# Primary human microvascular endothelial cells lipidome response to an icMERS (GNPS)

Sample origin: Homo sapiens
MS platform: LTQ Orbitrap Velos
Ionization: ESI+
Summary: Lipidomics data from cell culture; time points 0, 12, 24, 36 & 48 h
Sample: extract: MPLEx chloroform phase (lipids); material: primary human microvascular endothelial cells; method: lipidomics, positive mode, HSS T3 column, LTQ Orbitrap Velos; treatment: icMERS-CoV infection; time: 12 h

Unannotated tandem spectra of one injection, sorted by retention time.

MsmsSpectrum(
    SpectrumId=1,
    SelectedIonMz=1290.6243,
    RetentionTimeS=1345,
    msms=[(284.2038, 22), (465.3566, 28), (579.5159, 24), (654.5808, 45), (668.3293, 23), (706.2797, 31), (760.6393, 27), (772.0103, 22), (911.6484, 33), (946.0206, 21), (946.6953, 42), (972.7702, 23), (1006.8274, 33), (1032.3508, 27), (1066.9766, 35), (1076.4507, 22), (1095.0315, 59), (1107.3436, 27), (1147.1273, 52), (1208.7545, 21), (1224.6305, 23), (1226.4409, 22), (1227.8290, 52), (1236.4320, 77), (1250.5475, 100), (1272.2413, 42), (1273.1642, 28), (1273.9260, 67)]
)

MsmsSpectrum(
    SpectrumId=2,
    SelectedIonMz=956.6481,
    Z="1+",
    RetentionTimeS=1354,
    msms=[(133.0854, 7), (171.1374, 21), (227.1998, 24), (309.2774, 100)]
)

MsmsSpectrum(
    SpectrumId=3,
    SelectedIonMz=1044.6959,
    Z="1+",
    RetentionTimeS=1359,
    msms=[(171.1375, 21), (227.1998, 23), (309.2775, 100)]
)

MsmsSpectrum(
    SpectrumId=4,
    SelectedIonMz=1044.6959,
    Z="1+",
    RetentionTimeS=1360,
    msms=[(309.3130, 38), (984.7615, 10), (1027.7229, 100)]
)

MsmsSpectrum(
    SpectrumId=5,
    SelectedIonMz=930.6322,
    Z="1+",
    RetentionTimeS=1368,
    msms=[(283.2765, 43), (913.0203, 11), (913.7019, 100)]
)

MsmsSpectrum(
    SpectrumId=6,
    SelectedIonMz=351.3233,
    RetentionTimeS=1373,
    msms=[(127.0229, 16), (191.1808, 11), (239.2104, 87), (291.3430, 4), (293.3571, 23), (295.3099, 5), (305.3621, 6), (315.3710, 18), (333.3198, 100), (334.3215, 11)]
)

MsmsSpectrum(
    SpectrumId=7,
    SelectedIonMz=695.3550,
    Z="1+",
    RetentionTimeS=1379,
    msms=[(253.1138, 5), (308.2891, 5), (309.3035, 7), (311.3890, 9), (353.3118, 4), (369.2442, 5), (475.2434, 5), (506.4803, 7), (507.4171, 7), (561.4894, 4), (594.5060, 6), (609.5060, 6), (615.4758, 4), (621.4928, 4), (634.5625, 4), (635.5334, 33), (637.6240, 10), (639.3276, 19), (650.5167, 7), (677.5019, 29), (678.4444, 100), (683.6273, 9), (686.9343, 78)]
)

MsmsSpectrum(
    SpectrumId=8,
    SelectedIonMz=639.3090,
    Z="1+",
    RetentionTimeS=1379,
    msms=[(369.1812, 9), (393.0851, 5), (394.0885, 8), (395.0903, 6), (526.1820, 13), (527.1848, 30), (582.2438, 22), (583.2469, 100), (611.3243, 7), (639.3109, 18)]
)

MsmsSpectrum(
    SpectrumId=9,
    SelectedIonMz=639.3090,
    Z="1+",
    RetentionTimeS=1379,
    msms=[(582.6220, 33), (583.3677, 100), (611.4323, 14)]
)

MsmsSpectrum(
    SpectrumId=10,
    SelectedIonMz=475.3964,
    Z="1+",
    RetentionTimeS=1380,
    msms=[(140.1069, 2), (209.1505, 10), (289.0615, 9), (291.2282, 2), (307.0721, 7), (321.2752, 18), (345.1240, 17), (363.1345, 11), (363.2729, 36), (401.1863, 9), (403.3530, 5), (419.1970, 6), (460.3743, 6), (475.3981, 100)]
)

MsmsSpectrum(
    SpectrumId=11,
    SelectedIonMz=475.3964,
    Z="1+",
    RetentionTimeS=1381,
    msms=[(321.2836, 9), (363.2657, 37), (364.2693, 9), (403.3491, 4), (419.2070, 100), (420.1955, 5), (457.3942, 6), (460.3815, 9)]
)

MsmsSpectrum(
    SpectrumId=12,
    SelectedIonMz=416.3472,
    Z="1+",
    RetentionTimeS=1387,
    msms=[(169.1817, 4), (205.1550, 5), (297.3309, 48), (310.7448, 4), (314.3349, 8), (315.3137, 8), (328.4086, 5), (329.3885, 4), (335.3272, 6), (347.3326, 5), (353.3097, 13), (356.4288, 7), (358.4044, 12), (360.2841, 13), (361.2472, 15), (363.2509, 4), (365.3974, 5), (370.4018, 9), (371.3331, 15), (380.3806, 6), (381.3248, 18), (385.3492, 4), (388.4738, 5), (396.9739, 4), (398.3495, 80), (399.3147, 100)]
)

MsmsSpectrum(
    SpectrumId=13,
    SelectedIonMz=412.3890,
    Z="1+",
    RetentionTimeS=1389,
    msms=[(130.1131, 43), (141.0990, 16), (148.9964, 5), (159.0728, 9), (170.1779, 6), (211.1663, 6), (221.2123, 7), (226.9927, 17), (238.9673, 26), (283.1987, 8), (313.3707, 5), (337.2969, 7), (338.2404, 7), (349.3483, 8), (352.3966, 10), (354.2009, 15), (355.3137, 10), (356.3716, 20), (357.2840, 12), (366.3354, 13), (367.2592, 18), (370.4357, 9), (376.3533, 39), (377.3624, 17), (382.3859, 5), (384.4708, 5), (394.3533, 100), (395.3164, 68)]
)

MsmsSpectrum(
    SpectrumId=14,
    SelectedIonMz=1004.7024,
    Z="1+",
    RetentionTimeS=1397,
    msms=[(309.2674, 54), (335.2545, 5), (353.2646, 7), (441.2294, 7), (987.1091, 16), (987.7488, 100)]
)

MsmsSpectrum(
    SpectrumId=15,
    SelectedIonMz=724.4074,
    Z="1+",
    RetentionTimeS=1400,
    msms=[(283.3420, 8), (309.3042, 37), (310.3590, 18), (361.2842, 9), (364.2151, 26), (442.2867, 14), (446.0974, 9), (539.5264, 12), (557.5825, 10), (561.4252, 9), (637.4894, 10), (638.4328, 24), (647.9358, 8), (650.2982, 8), (661.4055, 42), (663.8387, 11), (664.5350, 11), (666.5906, 10), (677.4308, 9), (679.6627, 20), (681.4571, 8), (688.7437, 14), (689.6097, 16), (692.6918, 10), (706.4847, 46), (707.4799, 100), (715.4338, 35), (716.1479, 22)]
)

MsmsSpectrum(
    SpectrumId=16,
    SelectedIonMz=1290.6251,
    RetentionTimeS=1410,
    msms=[(309.3735, 51), (431.4910, 24), (478.3627, 20), (535.3580, 61), (632.0244, 21), (653.5174, 100), (684.7739, 22), (689.4194, 23), (759.5787, 27), (787.6770, 20), (850.6996, 30), (888.7466, 26), (946.3508, 27), (957.7943, 24), (965.8639, 25), (971.9449, 31), (1017.5154, 23), (1050.5177, 64), (1100.6257, 34), (1132.0359, 29), (1152.5375, 39), (1205.7467, 20), (1208.8910, 43), (1213.8624, 32), (1222.2340, 24), (1230.5249, 21), (1256.1621, 27), (1272.5797, 28)]
)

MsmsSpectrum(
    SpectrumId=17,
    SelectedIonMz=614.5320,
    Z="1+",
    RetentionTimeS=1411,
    msms=[(140.1331, 5), (460.4401, 9), (475.4008, 29), (501.6645, 11), (502.4180, 100), (503.4250, 14), (596.5328, 38), (597.5588, 10)]
)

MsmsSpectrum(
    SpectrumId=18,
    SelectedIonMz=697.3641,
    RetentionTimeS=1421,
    msms=[(133.0855, 13), (309.2776, 100), (310.2811, 70)]
)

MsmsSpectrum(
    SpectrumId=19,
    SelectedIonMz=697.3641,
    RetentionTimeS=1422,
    msms=[(309.2630, 24), (310.2492, 18), (323.3068, 5), (610.4755, 5), (637.3575, 6), (639.3890, 4), (679.5153, 36), (680.4850, 100)]
)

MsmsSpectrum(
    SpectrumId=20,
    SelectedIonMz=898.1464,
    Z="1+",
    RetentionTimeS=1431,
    msms=[(227.1990, 12), (309.3200, 5), (339.9782, 14), (524.1251, 100), (542.0993, 40), (852.6917, 4), (868.1105, 15), (868.7303, 13), (880.9802, 18), (881.6273, 11)]
)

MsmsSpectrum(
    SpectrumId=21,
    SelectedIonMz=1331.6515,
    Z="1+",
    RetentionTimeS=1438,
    msms=[(659.3633, 27), (685.4470, 14), (687.4618, 27), (695.7002, 43), (710.8191, 38), (765.3727, 26), (834.3273, 41), (843.2524, 14), (859.7861, 29), (888.7933, 17), (949.1457, 44), (985.6774, 20), (1001.8820, 16), (1028.7051, 49), (1036.4633, 22), (1042.4220, 50), (1047.0604, 20), (1094.2186, 15), (1111.5485, 16), (1129.7343, 36), (1166.6371, 24), (1179.1426, 32), (1236.9556, 37), (1248.3650, 79), (1259.9702, 49), (1271.2876, 17), (1313.8478, 43), (1314.9535, 100)]
)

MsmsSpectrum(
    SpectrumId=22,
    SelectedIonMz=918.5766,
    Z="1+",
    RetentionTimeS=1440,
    msms=[(171.1376, 9), (227.2000, 11), (309.2773, 8), (310.2798, 5), (337.0224, 20), (393.0852, 27), (469.1168, 6), (525.1782, 54), (581.2406, 100), (637.3033, 8), (918.5816, 24)]
)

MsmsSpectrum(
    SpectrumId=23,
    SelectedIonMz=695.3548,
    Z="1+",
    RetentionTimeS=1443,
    msms=[(277.3351, 5), (284.2340, 11), (310.2600, 5), (353.1190, 5), (356.4099, 6), (376.9090, 5), (411.4719, 8), (583.5458, 7), (593.4348, 6), (594.5852, 7), (635.5386, 32), (637.3827, 47), (639.3896, 10), (659.6910, 5), (677.8546, 31), (678.6723, 100), (687.0959, 83)]
)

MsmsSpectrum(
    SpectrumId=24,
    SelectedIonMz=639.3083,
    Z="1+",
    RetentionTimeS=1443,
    msms=[(393.0846, 4), (394.0882, 8), (395.0902, 7), (526.1816, 13), (527.1844, 30), (582.2437, 21), (583.2467, 100), (639.3091, 15)]
)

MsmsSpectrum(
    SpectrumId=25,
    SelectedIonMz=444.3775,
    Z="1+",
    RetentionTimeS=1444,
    msms=[(137.1210, 7), (179.1234, 7), (223.1411, 7), (224.2589, 10), (234.2740, 9), (236.2995, 6), (281.2203, 8), (285.2723, 9), (295.3262, 9), (311.2818, 16), (318.2506, 24), (333.2818, 11), (358.4290, 7), (381.4381, 25), (382.3596, 7), (384.1672, 7), (385.3102, 10), (387.3891, 9), (388.2871, 31), (389.3045, 55), (399.4500, 24), (403.3148, 6), (408.5023, 9), (409.4183, 16), (416.4389, 9), (426.3720, 99), (427.3589, 100), (436.2634, 10)]
)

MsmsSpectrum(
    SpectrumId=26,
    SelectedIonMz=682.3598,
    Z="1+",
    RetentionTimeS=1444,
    msms=[(337.0228, 10), (393.0852, 19), (469.1162, 6), (525.1786, 37), (581.2406, 100), (637.3014, 12)]
)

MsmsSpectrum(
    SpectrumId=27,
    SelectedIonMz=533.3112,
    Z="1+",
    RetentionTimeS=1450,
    msms=[(377.4208, 5), (378.4224, 6), (379.3934, 6), (392.3255, 9), (403.3871, 7), (405.3468, 12), (420.1931, 48), (421.3058, 48), (445.3889, 8), (459.3750, 6), (473.3342, 18), (474.3322, 4), (475.4275, 19), (477.3622, 7), (487.2813, 9), (488.2765, 6), (497.4810, 13), (501.4116, 4), (502.9973, 4), (515.3222, 100), (516.3865, 15), (525.0713, 5)]
)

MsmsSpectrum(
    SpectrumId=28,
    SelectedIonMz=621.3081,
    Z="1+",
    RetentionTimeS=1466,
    msms=[(565.2584, 100), (566.2598, 35), (603.5233, 9), (612.2966, 9), (612.9799, 5)]
)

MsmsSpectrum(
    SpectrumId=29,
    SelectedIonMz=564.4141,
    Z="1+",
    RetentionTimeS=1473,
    msms=[(282.2570, 6), (309.2868, 11), (480.3718, 100), (481.3633, 13), (508.3625, 41), (509.3421, 6), (546.5322, 12), (547.4282, 60)]
)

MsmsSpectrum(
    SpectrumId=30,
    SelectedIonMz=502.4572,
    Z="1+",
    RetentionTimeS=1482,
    msms=[(140.1008, 9), (363.3205, 47), (389.4061, 11), (390.3315, 100), (485.3234, 5)]
)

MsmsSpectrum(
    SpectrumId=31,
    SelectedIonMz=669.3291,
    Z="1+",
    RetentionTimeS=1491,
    msms=[(181.0255, 12), (245.0918, 5), (301.1542, 7), (313.1182, 9), (369.1811, 70), (501.1415, 5), (557.2044, 37), (613.2663, 100), (669.3289, 40)]
)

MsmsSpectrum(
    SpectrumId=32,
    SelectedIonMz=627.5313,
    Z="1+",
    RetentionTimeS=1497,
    msms=[(242.2877, 21), (269.2029, 6), (283.2639, 5), (284.2409, 5), (339.2772, 9), (341.3359, 100), (515.4271, 10), (571.2475, 5), (582.5251, 5), (609.6330, 23), (610.4095, 98)]
)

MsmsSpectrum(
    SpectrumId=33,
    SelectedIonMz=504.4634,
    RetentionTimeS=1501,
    msms=[(140.0981, 7), (141.1267, 5), (363.3079, 14), (364.3190, 38), (365.3282, 24), (390.3720, 32), (391.3488, 100), (392.3418, 56), (443.2386, 15), (459.2224, 26), (461.2709, 10), (486.3232, 9)]
)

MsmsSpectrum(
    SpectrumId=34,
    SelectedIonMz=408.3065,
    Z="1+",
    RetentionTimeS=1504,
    msms=[(123.0792, 7), (220.1409, 8), (221.1459, 44), (222.2160, 11), (248.1459, 5), (249.1714, 18), (250.1863, 53), (266.2526, 32), (334.3201, 8), (350.4016, 6), (352.4119, 5), (362.2918, 35), (363.2599, 21), (389.4608, 8), (390.4086, 62), (391.3403, 100), (406.3617, 18)]
)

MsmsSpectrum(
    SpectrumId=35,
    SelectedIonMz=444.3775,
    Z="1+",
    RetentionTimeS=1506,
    msms=[(143.1368, 7), (183.0990, 11), (188.1228, 18), (224.1456, 17), (248.2798, 7), (285.3534, 8), (295.2120, 13), (297.3028, 18), (314.3142, 7), (332.3325, 8), (360.2417, 12), (363.4107, 10), (371.1742, 11), (381.3091, 36), (382.9664, 8), (387.3248, 7), (388.2837, 73), (389.2484, 24), (398.4528, 12), (399.3889, 27), (400.2378, 12), (402.3858, 8), (408.7551, 9), (412.4028, 10), (425.7680, 14), (426.4550, 100), (427.3472, 100), (435.7738, 12)]
)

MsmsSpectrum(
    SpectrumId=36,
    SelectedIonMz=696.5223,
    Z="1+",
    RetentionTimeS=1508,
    msms=[(309.2370, 40), (678.8775, 11), (679.4912, 100)]
)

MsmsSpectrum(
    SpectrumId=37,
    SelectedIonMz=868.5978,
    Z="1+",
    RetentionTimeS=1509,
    msms=[(227.2083, 100), (487.3423, 4), (683.6593, 12), (850.6982, 8), (851.6205, 39)]
)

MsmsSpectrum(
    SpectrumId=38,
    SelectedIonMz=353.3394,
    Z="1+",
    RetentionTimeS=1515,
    msms=[(81.0735, 8), (95.1293, 21), (97.1151, 17), (109.1124, 45), (123.1018, 42), (125.1173, 16), (127.0697, 14), (137.1055, 28), (149.1212, 9), (151.1774, 65), (165.1661, 33), (177.1765, 8), (179.1936, 17), (191.2213, 35), (193.2086, 44), (205.1745, 9), (207.2652, 12), (211.2285, 9), (225.1693, 7), (233.2287, 19), (251.2726, 7), (275.3119, 9), (291.2931, 7), (293.2468, 13), (309.3339, 20), (317.3501, 53), (335.3619, 100), (353.3436, 60)]
)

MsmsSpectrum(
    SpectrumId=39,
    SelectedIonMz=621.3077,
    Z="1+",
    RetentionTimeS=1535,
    msms=[(565.2679, 27), (566.2721, 4), (621.3164, 100)]
)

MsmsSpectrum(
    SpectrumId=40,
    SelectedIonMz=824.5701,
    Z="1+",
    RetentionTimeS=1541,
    msms=[(171.1620, 18), (227.1736, 100), (639.7143, 5), (806.8305, 15), (807.6367, 43)]
)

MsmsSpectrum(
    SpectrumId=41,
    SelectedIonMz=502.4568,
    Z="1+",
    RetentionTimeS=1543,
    msms=[(140.1451, 7), (363.3708, 46), (389.4049, 9), (390.3780, 100)]
)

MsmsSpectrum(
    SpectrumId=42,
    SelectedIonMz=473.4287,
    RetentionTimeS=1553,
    msms=[(122.9175, 5), (347.3077, 6), (362.2601, 16), (410.4179, 6), (415.3672, 4), (417.2148, 100), (418.2760, 11), (427.3506, 4), (428.3844, 6), (455.3898, 47), (456.3186, 26), (457.3300, 4)]
)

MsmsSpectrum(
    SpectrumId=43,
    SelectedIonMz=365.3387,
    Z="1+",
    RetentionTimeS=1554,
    msms=[(95.0627, 4), (123.1152, 20), (137.1370, 7), (165.1633, 8), (179.2076, 5), (191.2468, 5), (205.2110, 6), (207.2440, 4), (233.1856, 4), (253.1172, 5), (267.1244, 4), (277.2049, 5), (291.2686, 4), (307.2648, 26), (309.2675, 10), (319.3559, 4), (323.3596, 5), (329.3143, 15), (347.3120, 100), (348.3828, 4)]
)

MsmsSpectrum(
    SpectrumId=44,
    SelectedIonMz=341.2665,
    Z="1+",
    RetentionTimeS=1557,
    msms=[(117.0574, 16), (123.1329, 4), (229.1388, 32), (243.2266, 7), (253.1472, 5), (257.1926, 8), (271.1530, 8), (281.3010, 28), (282.2922, 5), (285.1671, 22), (296.3406, 8), (299.2806, 59), (299.9376, 5), (305.3100, 11), (313.2951, 10), (323.3717, 100), (324.3928, 20)]
)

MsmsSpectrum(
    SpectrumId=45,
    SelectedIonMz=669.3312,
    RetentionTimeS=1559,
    msms=[(369.1810, 37), (557.2045, 17), (613.2659, 100), (669.3282, 79)]
)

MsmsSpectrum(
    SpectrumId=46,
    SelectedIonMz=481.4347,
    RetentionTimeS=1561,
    msms=[(151.1933, 4), (349.4103, 5), (393.4313, 10), (407.4515, 6), (417.4073, 6), (421.4159, 11), (423.4116, 10), (425.4005, 7), (435.3559, 14), (445.5370, 14), (449.4052, 5), (463.4381, 100), (464.3963, 34)]
)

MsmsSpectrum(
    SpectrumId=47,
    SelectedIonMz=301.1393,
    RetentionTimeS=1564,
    msms=[(109.0846, 8), (123.1469, 7), (133.1316, 5), (135.1575, 8), (141.1847, 5), (161.1915, 8), (175.1425, 12), (179.1288, 5), (185.0941, 6), (189.1458, 11), (199.1996, 5), (201.2399, 7), (203.2030, 12), (215.1395, 8), (217.2325, 22), (231.2538, 18), (240.2633, 16), (241.2466, 6), (242.0130, 5), (243.2288, 4), (245.2734, 46), (255.2457, 11), (257.2802, 51), (259.3116, 7), (283.2536, 70), (284.2460, 100)]
)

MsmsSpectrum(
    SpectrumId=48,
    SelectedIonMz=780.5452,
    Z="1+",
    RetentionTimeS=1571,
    msms=[(171.1335, 30), (227.1902, 100), (758.3639, 5), (762.9868, 12), (763.6486, 44)]
)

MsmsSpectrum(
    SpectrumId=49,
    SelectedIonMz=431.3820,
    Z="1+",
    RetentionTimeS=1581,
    msms=[(95.1319, 5), (131.0373, 4), (149.1583, 5), (163.1334, 11), (173.1104, 23), (181.1400, 5), (191.1513, 7), (198.2038, 6), (209.1722, 12), (226.1828, 8), (227.1518, 8), (228.1999, 36), (244.1411, 100), (311.2960, 22), (312.2953, 26), (386.3723, 5), (413.3835, 14)]
)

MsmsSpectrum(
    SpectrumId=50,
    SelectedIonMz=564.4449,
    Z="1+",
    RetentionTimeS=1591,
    msms=[(309.2714, 18), (546.5256, 11), (547.4527, 100)]
)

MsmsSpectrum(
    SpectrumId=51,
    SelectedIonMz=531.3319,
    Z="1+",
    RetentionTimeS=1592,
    msms=[(123.1164, 4), (140.1064, 25), (204.1003, 5), (265.1768, 16), (309.1607, 8), (377.3002, 13), (404.2764, 12), (419.1958, 8), (419.2988, 100), (473.3934, 12), (475.2587, 32)]
)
